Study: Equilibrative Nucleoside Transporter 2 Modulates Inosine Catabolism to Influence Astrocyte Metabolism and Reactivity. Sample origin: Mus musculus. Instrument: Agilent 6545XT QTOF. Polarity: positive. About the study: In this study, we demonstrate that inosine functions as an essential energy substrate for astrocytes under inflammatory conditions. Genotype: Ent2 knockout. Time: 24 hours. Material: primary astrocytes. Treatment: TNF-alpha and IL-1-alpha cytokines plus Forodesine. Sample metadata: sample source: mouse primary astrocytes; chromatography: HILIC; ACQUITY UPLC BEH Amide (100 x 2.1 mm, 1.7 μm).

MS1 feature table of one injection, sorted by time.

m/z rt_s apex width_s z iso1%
119.087 7 3.1e2 3 - -
124.076 8 3.8e2 4 - -
140.002 9 2.2e2 3 - -
251.982 9 2.9e2 7 - -
55.054 10 3.3e2 3 - -
112.077 11 2.6e2 4 - -
81.913 11 3.5e2 9 - -
158.997 13 2.9e2 11 - -
153.138 14 3.4e2 17 - -
128.070 14 3.1e2 9 - -
118.122 14 3.3e2 7 - -
127.075 15 3.8e2 11 - -
251.982 15 3.2e2 2 - -
109.064 16 4.5e2 9 - -
82.914 16 3.0e2 3 - -
124.076 17 3.9e2 3 - -
98.072 17 3.4e2 15 - -
195.138 17 3.3e2 20 - -
109.101 17 5.0e2 21 - -
126.022 17 3.4e2 7 - -
123.055 17 3.3e2 21 - -
142.122 17 2.7e2 5 - -
265.003 18 2.5e2 3 - -
274.910 19 3.3e2 4 - -
447.345 19 2.5e2 3 - -
181.124 20 2.8e2 2 - -
100.084 21 3.7e2 21 - -
449.358 22 2.5e2 4 - -
183.102 24 4.6e2 28 - -
109.064 24 3.6e2 7 - -
425.362 24 2.8e2 7 - -
251.982 25 3.9e2 12 - -
126.022 25 3.6e2 9 - -
70.066 25 3.3e2 10 - -
141.092 26 2.7e2 4 - -
82.914 27 3.1e2 4 - -
155.070 28 2.5e2 4 - -
274.910 29 3.4e2 9 - -
122.096 30 3.6e2 31 - -
78.956 30 3.0e2 7 - -
